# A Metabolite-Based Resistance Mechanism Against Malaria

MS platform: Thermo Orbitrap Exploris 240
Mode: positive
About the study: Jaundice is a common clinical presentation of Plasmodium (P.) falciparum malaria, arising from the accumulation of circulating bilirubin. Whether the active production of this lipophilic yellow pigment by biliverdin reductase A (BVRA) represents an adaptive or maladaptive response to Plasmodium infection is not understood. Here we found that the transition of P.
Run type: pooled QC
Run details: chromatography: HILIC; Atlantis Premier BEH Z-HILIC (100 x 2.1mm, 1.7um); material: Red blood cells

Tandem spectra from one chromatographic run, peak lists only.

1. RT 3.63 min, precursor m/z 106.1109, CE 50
<mz>60.081 61.084 88.058 106.112</mz>
<ab>0.15 0.03 0.03 1.00</ab>

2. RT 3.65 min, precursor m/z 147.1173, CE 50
<mz>60.081 64.927 92.070 123.964 147.117</mz>
<ab>0.37 0.14 0.13 0.22 1.00</ab>

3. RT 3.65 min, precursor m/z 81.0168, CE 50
<mz>47.037 54.034 65.994 81.017</mz>
<ab>0.19 0.20 0.25 1.00</ab>

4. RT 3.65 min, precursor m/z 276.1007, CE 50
<mz>50.641 54.034 70.254 71.263 94.830 157.562 232.841</mz>
<ab>0.90 0.87 0.82 0.86 1.00 0.90 0.96</ab>

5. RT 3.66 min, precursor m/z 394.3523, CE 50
<mz>53.953 73.100 89.060 94.001 116.991 181.908 260.999 394.349</mz>
<ab>0.60 0.61 0.56 0.56 0.55 0.60 0.49 1.00</ab>

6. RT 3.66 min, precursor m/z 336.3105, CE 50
<mz>57.415 62.518 65.794 69.328 71.493 94.519 103.656 106.570 122.907 129.010 165.629</mz>
<ab>1.00 0.81 0.76 0.65 0.73 0.82 0.78 0.89 0.70 0.96 0.82</ab>

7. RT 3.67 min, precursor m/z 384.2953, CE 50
<mz>59.049 67.041 242.767 262.852</mz>
<ab>1.00 0.73 0.79 0.90</ab>

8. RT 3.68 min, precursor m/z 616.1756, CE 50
<mz>104.107 467.098 468.103 469.111 481.111 482.118 483.126 484.134 496.132 497.142 498.055 498.150 557.050 557.163 557.275 616.176</mz>
<ab>0.01 0.02 0.05 0.02 0.03 0.07 0.12 0.02 0.04 0.43 0.02 0.66 0.02 0.65 0.02 1.00</ab>

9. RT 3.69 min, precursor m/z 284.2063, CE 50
<mz>56.118 56.420 66.100 68.635 93.731 94.052 100.809 108.078 109.846</mz>
<ab>0.73 0.81 0.74 0.77 0.74 0.73 1.00 0.73 0.74</ab>

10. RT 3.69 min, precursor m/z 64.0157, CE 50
<mz>47.279 48.722</mz>
<ab>1.00 0.88</ab>

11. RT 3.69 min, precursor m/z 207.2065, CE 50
<mz>46.520 66.704 69.081 82.125 133.189 153.724</mz>
<ab>0.76 0.99 0.86 1.00 0.75 0.89</ab>

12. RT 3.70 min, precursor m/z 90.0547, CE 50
<mz>44.049 72.081 90.055</mz>
<ab>1.00 0.29 0.11</ab>

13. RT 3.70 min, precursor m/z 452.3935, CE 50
<mz>51.712 57.494 99.788 134.893 148.975 377.936</mz>
<ab>0.82 0.92 1.00 1.00 0.88 0.99</ab>

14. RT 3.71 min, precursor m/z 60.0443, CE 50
<mz>42.034 43.018 60.044</mz>
<ab>0.01 0.36 1.00</ab>

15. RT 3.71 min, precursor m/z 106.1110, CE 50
<mz>42.253 46.362 47.038 48.086 60.081 64.591 70.673 106.112</mz>
<ab>0.03 0.03 0.03 0.03 0.13 0.03 0.03 1.00</ab>

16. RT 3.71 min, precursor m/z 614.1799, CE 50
<mz>438.914 495.148 496.155 555.170 614.182</mz>
<ab>0.16 0.45 0.67 0.58 1.00</ab>

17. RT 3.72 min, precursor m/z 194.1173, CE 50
<mz>65.736 72.181 135.044 145.287 159.114 174.867</mz>
<ab>0.61 0.60 1.00 0.66 0.65 0.62</ab>

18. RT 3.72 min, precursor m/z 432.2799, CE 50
<mz>55.583 66.735 81.014 84.651 138.686 158.445 182.002 197.292 214.603</mz>
<ab>0.87 0.90 0.84 0.75 0.81 0.83 1.00 0.78 0.81</ab>

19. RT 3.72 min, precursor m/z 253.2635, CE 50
<mz>133.002 199.789 204.222 253.263</mz>
<ab>0.31 0.28 0.29 1.00</ab>

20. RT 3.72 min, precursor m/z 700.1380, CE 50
<mz>76.762 81.652 208.827 226.690 306.242</mz>
<ab>1.00 0.90 0.77 0.97 0.76</ab>

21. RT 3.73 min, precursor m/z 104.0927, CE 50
<mz>42.034 45.033 58.065 60.081</mz>
<ab>0.05 0.23 0.08 1.00</ab>

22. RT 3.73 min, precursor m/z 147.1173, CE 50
<mz>60.081 63.023 64.927 88.044 123.964 147.118</mz>
<ab>0.23 0.10 0.19 0.15 0.23 1.00</ab>

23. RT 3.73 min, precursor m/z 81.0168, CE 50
<mz>44.812 54.034 68.264 74.584 78.357 81.017</mz>
<ab>0.24 0.24 0.24 0.28 0.25 1.00</ab>

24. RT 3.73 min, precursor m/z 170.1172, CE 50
<mz>59.189 59.889 78.512 79.412 99.456 103.089 146.038</mz>
<ab>0.92 1.00 0.93 0.87 0.95 0.97 0.93</ab>

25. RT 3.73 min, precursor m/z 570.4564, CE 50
<mz>73.125 75.947 86.149 177.297 356.696</mz>
<ab>0.85 0.89 1.00 0.98 0.83</ab>

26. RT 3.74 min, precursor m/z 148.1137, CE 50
<mz>45.033 60.081 89.040 148.114</mz>
<ab>0.15 0.29 0.13 1.00</ab>

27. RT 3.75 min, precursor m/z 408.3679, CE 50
<mz>165.047 238.198 295.805 383.655</mz>
<ab>0.85 1.00 0.95 0.96</ab>

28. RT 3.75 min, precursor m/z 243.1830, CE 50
<mz>61.927 61.931 104.107 105.073</mz>
<ab>0.63 0.85 1.00 0.66</ab>

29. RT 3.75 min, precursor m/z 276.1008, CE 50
<mz>50.048 60.136 61.309 67.560 89.448 114.262 129.205 196.960 242.697</mz>
<ab>0.99 0.87 0.84 1.00 0.94 0.89 0.96 0.94 0.88</ab>

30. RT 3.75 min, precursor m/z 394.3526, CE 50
<mz>63.735 72.570 85.050 116.707 196.463 228.421 244.716 275.158</mz>
<ab>0.92 0.74 0.87 0.86 0.87 1.00 0.84 0.87</ab>

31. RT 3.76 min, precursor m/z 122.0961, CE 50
<mz>95.037 122.096</mz>
<ab>0.07 1.00</ab>

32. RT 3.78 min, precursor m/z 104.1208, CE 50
<mz>42.034 45.033 58.065 60.081</mz>
<ab>0.05 0.30 0.08 1.00</ab>

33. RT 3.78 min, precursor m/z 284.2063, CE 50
<mz>70.283 72.536 81.829 149.793 230.637 249.599</mz>
<ab>0.83 1.00 0.83 0.82 0.93 0.91</ab>

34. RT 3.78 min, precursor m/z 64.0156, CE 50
<mz>40.392 41.717 49.499</mz>
<ab>1.00 0.94 0.75</ab>

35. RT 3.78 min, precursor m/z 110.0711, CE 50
<mz>42.034 69.045 91.076 110.071</mz>
<ab>0.36 0.19 0.16 1.00</ab>

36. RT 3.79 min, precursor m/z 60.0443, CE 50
<mz>42.034 43.018 60.044</mz>
<ab>0.01 0.36 1.00</ab>

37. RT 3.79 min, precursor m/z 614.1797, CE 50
<mz>72.934 92.093 495.146 496.157 555.166 614.181</mz>
<ab>0.18 0.22 0.26 0.69 0.53 1.00</ab>

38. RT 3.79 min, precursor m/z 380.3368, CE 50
<mz>58.047 83.442 94.734 128.260 168.536 354.855</mz>
<ab>0.96 0.77 1.00 0.92 0.93 0.91</ab>

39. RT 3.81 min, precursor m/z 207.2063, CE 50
<mz>49.916 51.609 83.124 102.650 162.407</mz>
<ab>0.91 1.00 0.92 0.94 0.94</ab>

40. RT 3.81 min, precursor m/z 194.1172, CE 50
<mz>54.042 80.108 135.044 194.116</mz>
<ab>0.47 0.52 1.00 0.73</ab>
